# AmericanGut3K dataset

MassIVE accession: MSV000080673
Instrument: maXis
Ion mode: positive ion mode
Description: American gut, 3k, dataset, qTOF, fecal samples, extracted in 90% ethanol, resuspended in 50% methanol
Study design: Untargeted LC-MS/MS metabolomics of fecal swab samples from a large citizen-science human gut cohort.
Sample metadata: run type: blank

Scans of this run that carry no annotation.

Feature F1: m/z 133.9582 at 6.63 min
87.098/6, 92.900/7, 122.956/5, 123.964/100, 133.961/37

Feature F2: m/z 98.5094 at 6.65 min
75.999/8, 78.994/9, 87.004/100

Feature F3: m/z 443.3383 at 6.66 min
98.919/9, 145.110/10, 169.869/9, 172.876/11, 175.915/7, 181.045/6, 187.871/8, 189.946/6
206.928/10, 223.012/8, 230.863/7, 236.909/5, 238.966/7, 247.083/6, 252.259/9, 260.874/10
269.918/8, 279.794/6, 287.839/6, 289.948/5, 291.086/5, 302.937/7, 331.120/8, 337.779/7
362.001/6, 394.867/8, 411.382/10, 412.331/10, 417.208/9, 419.011/5, 427.204/17, 427.307/5
430.769/7, 436.766/5, 443.336/100

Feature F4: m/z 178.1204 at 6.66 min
97.968/6, 119.050/35, 120.050/13, 128.929/12, 131.005/9, 135.926/5, 153.935/8, 164.976/8
178.122/100

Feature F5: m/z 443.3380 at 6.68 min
111.128/12, 115.965/7, 148.977/4, 168.908/7, 217.099/7, 225.883/7, 234.833/7, 244.973/5
259.878/5, 268.980/5, 271.812/7, 292.884/5, 326.964/7, 333.148/4, 345.100/4, 345.779/4
355.328/7, 380.850/6, 389.153/4, 397.983/3, 400.931/4, 423.749/5, 438.424/5, 441.325/5
443.333/100

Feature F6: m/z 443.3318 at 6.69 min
113.152/6, 115.961/7, 123.116/5, 156.984/5, 176.937/6, 179.959/6, 192.855/4, 196.959/6
208.880/6, 210.959/7, 218.851/4, 223.134/8, 224.989/8, 275.146/4, 276.998/6, 285.874/7
295.867/7, 304.128/4, 322.791/7, 323.827/8, 336.267/5, 379.303/6, 382.082/5, 382.367/4
384.156/7, 392.242/5, 400.224/4, 401.176/6, 402.046/6, 406.740/4, 413.247/6, 422.843/7
423.190/4, 440.394/6, 441.242/4, 443.333/100

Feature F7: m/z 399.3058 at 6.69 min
111.077/6, 113.964/13, 115.961/41, 116.962/6, 118.971/5, 121.018/5, 131.958/5, 133.965/14
195.905/6, 225.908/6, 245.789/5, 247.930/6, 254.933/5, 258.089/5, 268.918/5, 287.943/6
295.974/11, 309.952/7, 311.945/5, 315.962/7, 316.940/6, 344.989/5, 345.815/5, 345.983/5
346.991/9, 348.003/6, 356.886/5, 356.994/21, 358.987/5, 359.989/7, 367.003/46, 377.007/20
378.000/8, 393.964/5, 397.333/7, 399.312/100

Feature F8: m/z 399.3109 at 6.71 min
104.108/7, 113.966/9, 115.960/31, 125.991/6, 135.973/7, 184.207/7, 194.945/8, 225.930/6
228.913/10, 230.976/10, 246.922/7, 255.138/7, 265.075/8, 296.938/8, 305.977/8, 309.956/10
316.995/7, 326.979/7, 332.942/7, 337.991/7, 346.990/21, 348.005/10, 351.958/8, 356.991/45
358.003/14, 358.989/12, 367.003/31, 367.997/19, 368.996/9, 373.955/9, 377.002/37, 377.995/8
382.366/7, 393.935/12, 397.326/8, 399.308/100

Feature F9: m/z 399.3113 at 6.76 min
115.959/16, 133.971/14, 173.096/2, 179.049/2, 197.906/3, 212.916/3, 218.079/2, 247.942/2
271.931/2, 272.849/3, 274.941/2, 276.929/2, 290.002/2, 299.163/2, 305.014/3, 309.178/3
312.872/2, 316.979/3, 317.904/2, 346.993/7, 348.011/3, 348.985/2, 355.990/2, 356.995/9
357.992/6, 358.994/3, 367.000/25, 367.283/2, 368.005/5, 376.007/3, 377.001/16, 378.006/4
378.773/2, 378.811/3, 379.304/2, 399.309/100

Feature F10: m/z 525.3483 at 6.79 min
117.088/3, 133.088/5, 151.102/7, 163.095/4, 171.966/3, 175.133/4, 179.051/4, 185.122/3
186.125/8, 195.138/4, 209.009/4, 209.963/4, 210.013/4, 212.900/4, 215.144/5, 233.174/4
265.246/4, 271.266/7, 292.220/6, 296.190/4, 327.203/5, 328.212/7, 330.897/4, 331.200/4
422.985/4, 441.817/5, 443.659/4, 460.266/5, 462.005/4, 463.751/5, 478.783/5, 495.012/4
501.830/3, 510.430/3, 520.606/6, 525.350/100

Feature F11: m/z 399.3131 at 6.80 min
115.959/39, 133.969/11, 141.007/4, 241.961/3, 247.936/9, 252.893/5, 252.932/4, 274.933/5
275.208/3, 288.933/4, 296.931/4, 325.987/7, 327.990/4, 329.965/5, 345.992/4, 346.993/4
347.992/6, 349.998/4, 355.923/4, 356.993/12, 357.995/5, 358.994/6, 359.181/4, 359.992/4
366.997/50, 367.924/5, 368.009/5, 368.999/4, 373.201/6, 376.010/8, 377.001/18, 383.428/4
386.997/4, 393.970/5, 397.288/4, 399.307/100

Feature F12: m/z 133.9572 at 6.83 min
86.098/5, 89.060/7, 92.891/8, 123.964/100, 133.959/38

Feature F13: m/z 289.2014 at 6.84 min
113.957/6, 121.013/100, 122.013/5, 137.007/49, 137.096/8, 138.009/9, 139.011/9, 148.956/6
153.002/24, 154.002/10, 155.020/6, 157.089/6, 171.012/13, 172.016/7, 174.023/7, 183.213/7
184.818/7, 190.135/8, 195.043/5, 205.107/20, 206.113/7, 206.889/6, 221.098/9, 223.117/67
228.084/6, 233.068/5, 237.104/8, 239.106/4, 240.109/12, 241.130/15, 261.868/5

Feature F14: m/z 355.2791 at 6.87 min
87.025/2, 99.059/2, 127.090/2, 132.091/1, 142.978/2, 147.084/1, 163.018/1, 211.018/2
229.083/2, 231.894/1, 246.134/1, 252.139/2, 283.177/1, 289.204/1, 291.231/1, 291.829/3
313.294/4, 314.292/7, 315.039/2, 315.214/1, 319.816/1, 324.152/1, 329.284/2, 331.303/12
332.304/3, 333.290/1, 333.885/2, 334.677/2, 339.317/2, 350.314/1, 350.435/2, 353.135/2
353.285/1, 355.281/100

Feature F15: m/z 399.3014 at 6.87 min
115.959/100, 116.961/28, 133.972/60, 146.056/19, 154.054/17, 162.968/15, 165.007/16, 167.062/19
200.983/14, 204.966/17, 225.804/15, 229.923/17, 239.835/17, 244.963/16, 245.932/20, 248.906/14
254.923/15, 255.080/15, 269.939/22, 274.935/19, 298.969/17, 326.992/20, 331.956/27, 335.977/20
337.989/14, 341.125/17, 356.997/27, 361.193/21, 365.265/31, 366.002/22, 367.000/50, 367.986/25
376.996/89, 378.008/14, 383.244/19

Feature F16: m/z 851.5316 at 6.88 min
210.999/5, 364.132/5, 394.967/4, 399.307/4, 438.992/4, 468.884/5, 472.962/5, 475.783/5
519.629/6, 567.441/6, 574.140/4, 611.013/4, 617.647/7, 627.424/4, 645.552/4, 649.995/4
693.538/5, 748.478/4, 765.186/4, 778.055/4, 783.945/4, 787.037/5, 791.018/4, 799.260/4
805.520/6, 806.546/5, 808.349/6, 813.147/4, 820.336/5, 833.035/7, 847.595/6, 848.006/7
848.612/5, 849.455/5, 849.549/4, 851.526/100

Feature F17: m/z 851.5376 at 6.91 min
87.043/5, 141.958/3, 162.068/5, 236.019/4, 247.165/5, 303.131/3, 309.241/4, 392.333/4
419.260/4, 456.951/4, 460.717/3, 477.657/4, 478.716/7, 547.277/4, 549.023/3, 554.370/4
561.313/3, 642.842/4, 700.410/3, 722.974/3, 727.167/4, 733.029/4, 749.507/4, 768.885/4
770.713/3, 773.706/5, 781.966/3, 805.560/8, 807.529/7, 808.537/4, 814.379/3, 817.760/4
840.616/3, 844.100/4, 848.599/6, 851.529/100

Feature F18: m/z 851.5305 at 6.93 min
87.043/8, 134.093/5, 191.138/3, 203.126/6, 219.117/3, 234.863/6, 234.896/3, 298.802/4
302.888/4, 311.147/4, 385.006/3, 445.123/4, 469.946/4, 506.331/5, 510.080/3, 510.964/4
536.617/4, 559.823/3, 589.543/4, 601.378/3, 642.271/5, 647.271/4, 669.399/3, 680.867/4
691.400/3, 718.077/5, 722.505/5, 724.112/3, 733.954/3, 746.736/5, 805.550/10, 830.872/3
847.582/4, 847.702/3, 848.586/5, 851.530/100

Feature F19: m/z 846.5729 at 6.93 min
87.045/15, 117.087/24, 123.063/13, 166.980/16, 244.095/21, 336.978/12, 372.838/18, 379.128/14
415.168/14, 459.264/12, 464.695/10, 501.812/18, 544.091/12, 562.687/21, 570.577/17, 701.444/15
703.474/15, 722.014/15, 728.432/10, 741.557/14, 748.879/10, 768.882/13, 787.964/12, 805.514/24
846.579/100

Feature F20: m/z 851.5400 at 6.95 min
81.038/8, 149.941/7, 156.978/8, 215.013/11, 232.035/6, 232.070/16, 242.924/13, 284.155/7
344.232/6, 397.663/6, 481.786/7, 519.089/11, 540.779/7, 587.003/6, 597.019/6, 623.768/9
633.938/6, 636.041/7, 656.243/8, 747.497/8, 750.117/7, 756.975/9, 789.952/10, 805.549/19
806.512/6, 809.980/6, 815.527/8, 831.062/7, 843.566/6, 847.145/8, 848.592/13, 851.530/100

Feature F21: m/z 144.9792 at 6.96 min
121.966/100, 122.969/2, 123.964/3, 131.961/50, 144.982/44

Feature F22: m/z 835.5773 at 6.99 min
137.056/9, 210.967/12, 370.811/7, 388.757/8, 420.855/8, 467.297/6, 471.011/11, 521.200/5
540.227/7, 553.385/9, 589.222/7, 589.359/7, 653.301/6, 760.935/6, 772.312/14, 772.923/12
776.604/8, 786.388/6, 793.537/8, 823.541/6, 831.623/7, 833.438/7, 835.571/100

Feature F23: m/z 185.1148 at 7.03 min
81.068/6, 98.966/5, 99.975/7, 112.079/13, 125.964/7, 128.008/7, 137.967/6, 138.964/5
143.912/6, 144.921/6, 145.925/9, 163.967/13, 185.116/100

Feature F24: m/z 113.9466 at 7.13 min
74.936/7, 83.059/17, 90.946/100, 91.077/11, 91.999/9, 100.943/52, 101.946/20, 102.002/6
104.010/8

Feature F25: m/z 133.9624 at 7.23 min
110.910/4, 123.964/100, 124.959/3, 133.961/17

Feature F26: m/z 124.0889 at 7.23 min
90.949/13, 99.950/9, 101.953/7, 102.947/6, 113.964/20, 114.956/7, 115.966/9, 124.087/100

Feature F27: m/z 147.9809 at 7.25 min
123.964/100, 124.966/3, 133.960/54, 134.961/2

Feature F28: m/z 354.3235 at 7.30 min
77.002/9, 96.947/6, 101.044/12, 109.047/6, 113.077/9, 129.072/13, 130.077/8, 131.930/8
133.100/9, 135.082/6, 143.087/6, 155.146/6, 159.123/9, 177.113/7, 183.164/8, 190.899/8
197.076/6, 230.140/17, 231.068/7, 251.078/9, 269.026/7, 285.281/8, 295.283/16, 303.696/7
313.292/31, 314.298/19, 319.159/9, 331.307/100, 332.268/6, 332.321/15, 336.299/10, 338.341/8
349.308/12, 350.335/7, 352.281/9, 354.322/28

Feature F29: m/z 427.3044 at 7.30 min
105.069/7, 177.170/9, 183.164/6, 200.952/6, 207.034/7, 210.836/8, 233.159/7, 278.941/11
314.006/6, 315.126/8, 317.264/6, 328.077/4, 328.803/6, 336.336/9, 382.968/8, 390.738/5
397.483/7, 408.311/4, 415.296/7, 425.248/7, 427.302/100

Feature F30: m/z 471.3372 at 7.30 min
96.073/11, 101.091/8, 130.943/5, 144.991/8, 172.955/9, 176.940/8, 217.895/10, 219.063/7
243.027/5, 287.157/7, 321.897/5, 371.830/8, 397.777/7, 398.327/5, 420.024/7, 433.211/7
451.825/6, 471.332/100
